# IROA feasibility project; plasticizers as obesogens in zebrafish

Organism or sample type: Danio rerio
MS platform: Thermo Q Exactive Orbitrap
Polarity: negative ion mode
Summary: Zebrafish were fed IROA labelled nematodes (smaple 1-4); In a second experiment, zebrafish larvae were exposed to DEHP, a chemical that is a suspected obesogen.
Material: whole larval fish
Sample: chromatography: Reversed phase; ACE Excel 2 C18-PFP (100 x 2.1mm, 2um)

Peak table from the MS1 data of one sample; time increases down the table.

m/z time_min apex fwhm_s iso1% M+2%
98.024 0.08 6.2e4 2 - -
99.019 0.08 6.2e4 7 - -
231.932 0.08 5.2e4 4 - -
157.025 0.08 5.1e4 1 - -
102.019 0.08 4.9e4 7 - -
86.024 0.08 3.8e4 4 - -
185.913 0.08 3.4e4 1 - -
155.991 0.08 3.1e4 3 - -
318.871 0.08 2.8e4 1 - -
231.895 0.08 2.7e4 1 - -
109.986 0.08 2.5e4 3 - -
127.999 0.08 2.4e4 3 - -
100.933 0.08 2.3e4 1 - -
217.962 0.08 2.2e4 1 - -
178.884 0.08 1.3e5 1 - -
88.899 0.08 7.0e4 1 - -
148.025 0.08 6.7e4 24 - -
229.915 0.08 5.3e4 2 - -
115.999 0.08 4.4e4 7 - -
256.901 0.08 3.1e4 1 - -
298.916 0.08 2.9e4 4 - -
100.988 0.08 4.2e4 3 - -
205.840 0.08 3.8e4 4 - -
199.981 0.08 3.8e4 4 - -
317.896 0.08 3.2e4 1 - -
199.805 0.09 5.8e4 4 - -
88.901 0.10 4.1e4 2 - -
207.836 0.10 3.4e4 4 - -
115.051 0.10 3.0e4 3 - -
154.898 0.10 2.4e4 4 - -
197.807 0.10 1.2e5 4 - -
195.811 0.10 1.1e5 3 - -
255.822 0.10 2.9e4 4 - -
88.965 0.10 8.2e4 3 - -
257.819 0.10 3.3e4 4 - -
136.932 0.11 3.5e4 8 - -
92.025 0.11 1.1e5 2 - -
92.928 0.11 2.6e4 4 - -
146.946 0.12 8.0e4 15 - -
201.015 0.12 2.2e4 7 - -
166.924 0.12 5.5e4 12 - -
208.917 0.12 3.6e4 15 - -
88.901 0.13 3.6e4 2 - -
82.971 0.13 2.7e4 10 - -
88.965 0.13 1.1e5 8 - -
100.988 0.13 4.5e4 2 - -
89.011 0.14 7.1e4 2 - -
80.974 0.14 5.4e4 9 - -
232.914 0.14 2.1e4 11 - -
75.008 0.15 6.3e4 28 - -
132.030 0.15 7.9e4 21 - -
137.981 0.15 2.5e4 7 - -
92.025 0.16 1.1e5 3 - -
103.014 0.16 7.8e4 30 - -
97.004 0.17 2.2e4 12 - -
189.999 0.17 2.2e4 5 - -
184.970 0.17 2.8e4 2 - -
92.025 0.18 1.1e5 3 - -
170.941 0.19 3.2e4 28 - -
138.031 0.19 5.6e4 13 - -
127.015 0.20 2.2e4 1 - -
89.075 0.20 1.0e5 2 - -
88.899 0.20 9.4e4 2 - -
101.007 0.20 2.6e4 14 - -
88.901 0.22 5.2e4 1 - -
87.008 0.22 4.0e4 10 - -
112.999 0.22 6.3e4 31 - -
80.974 0.23 4.1e4 12 - -
89.009 0.23 1.1e5 7 - -
84.990 0.23 9.2e4 15 - -
89.075 0.25 9.3e4 2 - -
100.988 0.25 4.7e4 8 - -
424.921 0.25 3.4e4 25 - -
211.981 0.25 2.9e4 15 - -
418.904 0.27 8.8e4 28 - -
176.936 0.30 6.7e4 30 - -
88.901 0.30 5.7e4 1 - -
178.957 0.30 2.3e4 2 - -
208.947 0.30 2.2e4 11 - -
133.014 0.31 2.7e4 26 - -
100.988 0.32 4.2e4 4 - -
89.075 0.34 1.2e5 1 - -
246.944 0.35 2.2e4 8 - -
88.899 0.36 8.7e4 2 - -
128.980 0.37 6.0e4 29 - -
118.987 0.37 2.7e4 30 - -
138.965 0.37 2.7e4 25 - -
201.968 0.37 6.9e4 29 - -
186.965 0.37 6.2e4 30 - -
224.963 0.38 2.5e4 13 - -
88.965 0.39 1.2e5 9 - -
100.988 0.39 5.0e4 5 - -
88.901 0.39 7.7e4 1 - -
196.921 0.39 4.6e4 31 - -
268.953 0.39 2.2e4 5 - -
89.075 0.40 1.3e5 3 - -
88.899 0.40 1.1e5 3 - -
117.986 0.41 8.0e4 32 - -
134.994 0.41 7.4e4 28 - -
148.954 0.42 3.1e4 24 - -
259.876 0.42 2.6e4 2 - -
178.984 0.43 7.6e4 26 - -
80.974 0.44 3.5e4 12 - -
238.878 0.46 2.1e4 2 - -
312.895 0.46 2.5e4 17 - -
100.988 0.46 4.7e4 2 - -
221.941 0.47 2.5e4 4 - -
121.030 0.47 2.1e4 4 - -
96.960 0.48 7.2e4 30 - -
88.899 0.49 9.4e4 2 - -
101.007 0.49 2.4e4 2 - -
88.901 0.50 9.0e4 1 - -
146.010 0.50 2.5e4 1 - -
100.988 0.51 4.3e4 2 - -
88.966 0.51 1.0e5 2 - -
89.010 0.52 1.2e5 9 - -
312.942 0.52 1.3e5 29 - -
172.970 0.52 2.8e4 10 - -
100.988 0.53 4.2e4 1 - -
284.918 0.54 3.3e4 25 - -
89.075 0.55 1.1e5 1 - -
84.990 0.55 1.0e5 15 - -
160.842 0.56 9.4e4 2 - -
88.901 0.56 9.1e4 1 - -
162.839 0.56 8.2e4 2 - -
232.974 0.56 6.8e4 3 - -
89.077 0.56 2.9e4 2 - -
148.967 0.56 8.9e4 2 - -
204.957 0.56 7.3e4 2 - -
314.918 0.56 6.5e4 1 - -
197.808 0.56 5.9e4 1 - -
195.811 0.56 5.2e4 1 - -
204.980 0.56 4.7e4 2 - -
205.840 0.56 4.7e4 1 - -
207.836 0.56 4.4e4 1 - -
298.916 0.56 4.3e4 2 17 -
132.995 0.56 3.5e4 2 - -
164.836 0.56 3.4e4 1 - -
190.941 0.56 3.3e4 2 - -
199.805 0.56 2.8e4 1 - -
270.929 0.56 2.7e4 2 - -
196.943 0.56 2.1e4 2 - -
88.966 0.56 1.3e5 1 - -
230.936 0.56 6.2e4 2 - -
164.962 0.56 2.9e4 2 - -
194.989 0.56 2.2e4 1 - -
218.969 0.56 2.1e4 2 - -
256.955 0.57 1.2e5 2 5 -
176.825 0.57 5.9e4 1 - -
134.988 0.57 3.5e4 3 - -
173.831 0.57 3.1e4 1 - -
236.930 0.57 2.4e4 3 - -
264.962 0.58 8.8e4 2 19 40
280.940 0.58 6.1e4 2 - -
236.968 0.58 4.8e4 2 - -
210.950 0.58 4.0e4 3 - -
336.953 0.58 3.2e4 3 - -
148.931 0.58 2.8e4 1 - -
252.946 0.58 2.3e4 3 - -
324.757 0.58 5.5e4 3 - -
146.933 0.58 4.4e4 3 - -
376.892 0.58 3.3e4 3 - -
192.939 0.58 2.4e4 1 - -
366.902 0.58 2.3e4 2 - -
120.955 0.58 2.2e4 2 - -
318.943 0.58 7.5e4 3 - -
330.892 0.58 6.1e4 3 - -
247.960 0.58 4.2e4 3 - -
328.752 0.58 4.1e4 3 - -
321.902 0.58 3.3e4 2 - -
322.760 0.58 3.0e4 3 - -
278.924 0.58 3.0e4 2 - -
399.887 0.58 2.5e4 2 - -
332.938 0.58 2.3e4 2 - -
254.942 0.59 5.7e4 3 - -
340.947 0.59 5.6e4 3 - -
228.948 0.59 4.9e4 3 - -
70.998 0.59 3.6e4 3 - -
492.908 0.59 3.0e4 2 - -
322.941 0.59 2.8e4 2 - -
86.993 0.59 2.7e4 2 - -
385.878 0.59 2.4e4 2 - -
386.940 0.59 1.6e5 2 - -
278.908 0.59 9.3e4 3 25 -
238.964 0.59 8.3e4 2 11 -
346.887 0.59 7.7e4 3 - -
388.938 0.59 7.0e4 2 33 18
516.899 0.59 6.6e4 2 54 46
384.923 0.59 5.5e4 2 39 -
470.907 0.59 5.4e4 2 38 -
530.862 0.59 5.1e4 2 - -
548.852 0.59 4.8e4 2 - -
316.899 0.59 4.7e4 2 - -
332.789 0.59 4.5e4 2 - -
219.926 0.59 4.3e4 2 25 -
338.781 0.59 4.2e4 2 - -
365.903 0.59 4.0e4 2 69 -
283.897 0.59 3.9e4 2 - -
338.930 0.59 3.8e4 3 23 -
546.837 0.59 3.2e4 2 - -
468.888 0.59 2.9e4 2 - -
436.867 0.59 2.8e4 2 - -
228.923 0.59 2.8e4 2 - -
328.896 0.59 2.5e4 2 - -
350.911 0.59 2.5e4 1 - -
287.906 0.59 2.4e4 2 - -
308.869 0.59 2.4e4 2 - -
382.907 0.59 2.4e4 2 - -
199.969 0.59 2.3e4 2 - -
429.878 0.59 2.3e4 2 - -
313.904 0.59 2.2e4 2 - -
244.964 0.59 1.5e5 2 - -
284.907 0.59 1.3e5 2 32 57
128.967 0.59 1.2e5 3 - -
356.923 0.59 1.1e5 3 - -
374.901 0.59 1.0e5 2 - -
387.941 0.59 7.6e4 2 - -
264.926 0.59 7.5e4 2 - -
532.876 0.59 7.3e4 2 - -
302.874 0.59 7.2e4 2 - -
314.901 0.59 6.8e4 2 - -
188.894 0.59 6.0e4 3 - -
276.876 0.59 3.8e4 2 - -
292.929 0.59 3.8e4 2 - -
274.879 0.59 3.7e4 2 - -
192.889 0.59 3.3e4 3 - -
354.874 0.59 3.3e4 2 - -
514.885 0.59 3.1e4 3 - -
406.913 0.59 3.0e4 1 - -
438.863 0.59 3.0e4 2 - -
102.989 0.59 2.9e4 3 - -
155.979 0.59 2.9e4 3 - -
324.849 0.59 2.9e4 2 - -
310.919 0.59 2.8e4 2 - -
276.954 0.59 2.8e4 2 - -
534.873 0.59 2.7e4 1 - -
278.874 0.59 2.7e4 2 - -
320.906 0.59 2.5e4 2 - -
309.921 0.59 2.4e4 2 - -
102.933 0.59 2.3e4 2 - -
336.915 0.59 2.2e4 2 - -
430.907 0.59 2.2e4 2 - -
344.814 0.59 2.1e4 2 - -
400.901 0.60 1.4e5 2 31 -
330.910 0.60 1.4e5 3 22 -
152.917 0.60 1.2e5 3 - -
198.904 0.60 1.1e5 3 - -
110.943 0.60 1.1e5 3 - -
304.871 0.60 8.0e4 2 23 75
154.914 0.60 7.0e4 3 - -
202.918 0.60 6.7e4 3 - -
310.887 0.60 5.8e4 2 - -
190.891 0.60 5.3e4 3 - -
192.929 0.60 5.3e4 3 - -
444.857 0.60 4.9e4 3 38 68
245.965 0.60 4.4e4 2 - -
227.915 0.60 4.1e4 2 - -
414.863 0.60 3.8e4 2 - -
234.903 0.60 3.8e4 3 - -
312.884 0.60 3.7e4 2 31 69
189.931 0.60 3.6e4 3 - -
328.862 0.60 3.3e4 2 - -
118.966 0.60 3.3e4 3 - -
381.882 0.60 3.2e4 2 - -
144.945 0.60 3.1e4 3 - -
275.908 0.60 3.1e4 1 - -
211.937 0.60 3.0e4 2 - -
268.928 0.60 2.9e4 3 - -
528.844 0.60 2.8e4 2 - -
426.882 0.60 2.8e4 2 - -
184.958 0.60 2.7e4 3 - -
340.886 0.60 2.5e4 2 - -
460.835 0.60 2.5e4 1 - -
359.925 0.60 2.4e4 2 - -
186.878 0.60 2.4e4 2 - -
280.921 0.60 2.4e4 2 - -
430.879 0.60 2.3e4 2 - -
260.915 0.60 2.1e4 2 - -
198.923 0.60 1.6e5 3 - -
434.870 0.60 1.2e5 3 - -
312.902 0.60 1.1e5 2 - -
146.923 0.60 9.6e4 3 - -
112.940 0.60 6.3e4 3 - -
442.860 0.60 6.0e4 3 - -
326.866 0.60 5.5e4 2 - -
398.887 0.60 5.4e4 2 - -
390.877 0.60 4.9e4 3 - -
373.893 0.60 4.5e4 2 43 -
486.883 0.60 4.4e4 2 - -
282.936 0.60 4.3e4 2 - -
422.888 0.60 3.8e4 2 - -
145.942 0.60 3.4e4 2 - -
458.836 0.60 3.3e4 2 - -
276.916 0.60 3.3e4 2 - -
446.885 0.60 3.2e4 2 - -
350.890 0.60 3.1e4 2 - -
320.885 0.60 2.9e4 2 - -
352.893 0.60 2.9e4 3 - -
161.979 0.60 2.9e4 3 - -
322.885 0.60 2.7e4 2 - -
392.891 0.60 2.6e4 2 - -
266.927 0.60 2.3e4 1 - -
329.893 0.60 2.2e4 2 - -
183.916 0.60 2.2e4 2 - -
242.894 0.60 1.2e5 3 22 66
200.920 0.60 9.0e4 3 - -
222.947 0.60 7.7e4 5 - -
328.880 0.60 7.6e4 2 - -
508.887 0.60 7.6e4 3 34 12
336.784 0.60 6.8e4 2 - -
334.787 0.60 6.4e4 2 - -
524.862 0.60 5.8e4 3 - -
280.904 0.60 4.5e4 3 - -
148.919 0.60 4.1e4 3 - -
308.906 0.60 4.0e4 2 - -
330.875 0.60 3.6e4 2 - -
432.855 0.60 3.4e4 3 - -
190.913 0.60 2.8e4 3 - -
316.931 0.60 2.8e4 2 - -
108.988 0.60 2.7e4 2 - -
334.888 0.60 2.4e4 2 - -
620.853 0.60 2.2e4 2 - -
544.821 0.60 2.1e4 2 - -
292.945 0.61 1.5e5 3 - -
178.948 0.61 1.1e5 3 - -
354.908 0.61 6.2e4 4 - -
168.912 0.61 5.7e4 3 - -
326.755 0.61 5.1e4 3 - -
294.884 0.61 3.4e4 2 - -
170.909 0.61 3.0e4 3 - -
324.899 0.61 2.6e4 2 - -
188.875 0.61 2.5e4 2 - -
256.936 0.61 2.5e4 2 - -
88.899 0.61 9.5e4 1 - -
160.917 0.61 2.1e4 3 - -
89.075 0.62 1.2e5 3 - -
182.860 0.62 1.1e5 3 - -
144.904 0.62 7.1e4 3 - -
230.955 0.62 6.3e4 3 - -
140.868 0.62 4.7e4 3 - -
148.899 0.62 3.3e4 3 - -
173.831 0.62 2.6e4 1 - -
171.834 0.62 2.1e4 1 - -
178.865 0.62 1.5e5 3 - -
136.863 0.62 1.1e5 2 - -
88.901 0.62 6.9e4 1 - -
220.807 0.62 6.0e4 1 - -
216.809 0.62 5.9e4 1 - -
232.974 0.62 5.0e4 2 - -
184.858 0.62 4.8e4 3 - -
208.917 0.62 4.1e4 4 - -
245.063 0.62 4.1e4 1 - -
176.826 0.62 3.5e4 1 - -
217.810 0.62 3.5e4 1 - -
204.980 0.62 3.2e4 2 - -
370.885 0.62 3.1e4 2 - -
219.808 0.62 2.6e4 1 - -
261.041 0.62 2.5e4 1 - -
214.810 0.62 2.5e4 1 - -
154.974 0.62 1.4e5 1 - -
259.078 0.62 5.6e4 1 - -
372.902 0.62 5.5e4 3 - -
184.849 0.62 4.7e4 1 - -
182.848 0.62 4.6e4 1 - -
275.056 0.62 4.3e4 1 - -
268.940 0.62 4.0e4 2 - -
176.936 0.62 3.4e4 2 - -
266.910 0.62 2.6e4 1 - -
181.850 0.62 2.3e4 1 - -
124.984 0.62 2.3e4 4 - -
227.967 0.63 1.1e5 1 - -
292.937 0.63 9.0e4 1 - -
131.082 0.63 6.6e4 1 - -
284.919 0.63 6.2e4 1 - -
530.873 0.63 4.2e4 2 - -
327.065 0.63 3.4e4 1 - -
343.044 0.63 2.9e4 1 - -
232.914 0.63 2.5e4 1 - -
286.934 0.63 2.4e4 1 - -
308.914 0.63 1.2e5 1 - -
145.098 0.63 1.2e5 2 - -
125.900 0.63 1.2e5 1 - -
376.902 0.63 9.2e4 1 - -
430.928 0.63 6.7e4 1 - -
360.925 0.63 6.6e4 1 - -
148.967 0.63 6.0e4 1 - -
97.004 0.63 4.7e4 1 - -
444.888 0.63 4.4e4 1 - -
164.991 0.63 3.4e4 1 - -
244.929 0.63 3.0e4 1 - -
171.002 0.63 2.7e4 1 - -
267.057 0.63 2.7e4 1 - -
127.897 0.63 2.7e4 2 - -
256.902 0.63 2.4e4 2 - -
258.916 0.63 2.2e4 2 - -
148.944 0.63 2.2e4 2 - -
199.070 0.63 7.9e4 2 - -
394.892 0.63 7.9e4 2 - -
514.893 0.63 7.7e4 1 - -
340.936 0.63 6.2e4 2 - -
